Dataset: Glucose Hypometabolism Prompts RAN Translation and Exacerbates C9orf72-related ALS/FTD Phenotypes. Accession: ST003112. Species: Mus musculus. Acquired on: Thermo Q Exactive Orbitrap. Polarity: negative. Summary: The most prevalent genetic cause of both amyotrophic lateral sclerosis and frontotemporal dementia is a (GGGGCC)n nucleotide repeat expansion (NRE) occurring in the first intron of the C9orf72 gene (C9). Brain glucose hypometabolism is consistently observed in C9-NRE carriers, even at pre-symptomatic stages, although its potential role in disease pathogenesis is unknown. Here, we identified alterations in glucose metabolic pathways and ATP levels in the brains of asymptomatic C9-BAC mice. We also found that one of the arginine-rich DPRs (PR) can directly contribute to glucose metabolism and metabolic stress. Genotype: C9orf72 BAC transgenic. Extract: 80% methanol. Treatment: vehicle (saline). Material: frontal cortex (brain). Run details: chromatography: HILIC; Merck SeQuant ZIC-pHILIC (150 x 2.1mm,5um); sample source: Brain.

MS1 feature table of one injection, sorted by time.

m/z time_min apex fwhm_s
200.056 13.63 2.4e4 39
398.955 13.63 2.2e4 8
372.857 13.63 2.1e4 28
261.073 13.65 2.8e5 12
481.050 13.65 7.1e4 16
298.931 13.65 2.8e4 78
390.954 13.65 2.7e4 32
160.025 13.69 9.8e4 34
243.062 13.69 6.3e4 14
175.036 13.69 4.3e4 10
388.966 13.71 2.6e5 20
127.004 13.71 5.9e4 9
204.981 13.71 5.6e4 14
125.900 13.71 5.0e4 18
503.125 13.71 4.0e4 20
174.017 13.71 3.8e4 50
169.014 13.71 3.8e4 16
176.020 13.71 3.7e4 12
309.992 13.71 2.9e4 20
97.029 13.71 2.9e4 38
200.986 13.71 2.3e4 26
310.988 13.74 1.4e5 20
466.943 13.74 7.9e4 20
387.969 13.74 6.5e4 18
709.122 13.74 2.6e4 12
345.094 13.74 2.4e4 17
161.009 13.74 2.2e4 25
185.057 13.74 2.1e4 42
305.069 13.76 2.6e5 13
122.025 13.76 1.7e5 11
272.000 13.76 1.1e5 16
119.039 13.76 3.2e4 47
633.126 13.78 6.9e4 15
323.080 13.78 3.6e4 14
278.920 13.78 3.0e4 77
229.046 13.80 1.7e5 12
304.078 13.80 1.2e5 13
338.066 13.80 6.6e4 13
338.887 13.80 2.5e4 53
306.068 13.80 2.4e4 13
655.109 13.80 2.2e4 11
262.963 13.82 3.7e4 20
371.538 13.82 3.3e4 15
235.913 13.82 3.2e4 34
147.049 13.82 2.2e4 23
282.957 13.82 2.1e4 67
744.083 13.82 2.0e4 13
182.997 13.85 1.7e5 15
190.036 13.85 1.4e5 12
307.080 13.85 7.1e4 38
127.004 13.85 5.7e4 8
356.898 13.85 3.9e4 41
280.013 13.85 3.3e4 15
332.898 13.85 2.8e4 39
340.940 13.85 2.1e4 19
119.001 13.85 2.1e4 9
312.891 13.87 2.3e5 39
184.985 13.87 1.7e5 24
408.879 13.87 6.2e4 38
426.889 13.87 5.8e4 38
313.890 13.87 4.0e4 38
348.912 13.89 1.2e5 38
331.901 13.89 5.1e4 35
260.976 13.89 5.0e4 77
314.888 13.89 2.3e4 34
253.924 13.91 6.6e4 38
254.921 13.91 5.2e4 25
175.946 13.91 3.9e4 38
119.030 13.91 2.7e4 16
294.880 13.91 2.2e4 39
317.099 13.93 7.6e4 13
270.935 13.93 5.1e4 34
390.868 13.93 4.9e4 39
282.029 13.93 4.6e4 15
507.140 13.93 2.3e4 16
256.950 13.93 2.2e4 74
234.914 13.96 2.9e5 37
330.901 13.96 2.8e5 38
259.013 13.96 2.1e5 17
202.943 13.96 6.5e4 41
206.030 13.96 5.6e4 15
232.952 13.96 4.6e4 13
308.072 13.96 3.7e4 29
310.930 13.96 3.3e4 12
154.062 13.96 2.6e4 108
176.944 13.96 2.4e4 44
349.911 13.96 2.1e4 37
195.992 13.98 2.6e5 12
154.975 13.98 1.8e5 11
124.007 13.98 1.4e5 17
229.954 13.98 6.9e4 41
152.002 13.98 6.3e4 12
254.991 13.98 5.3e4 13
135.945 13.98 3.6e4 28
273.008 13.98 2.8e4 16
334.089 13.98 2.0e4 19
215.994 13.98 2.0e4 35
213.007 14.00 5.6e4 17
208.934 14.00 4.2e4 35
302.010 14.00 2.6e4 12
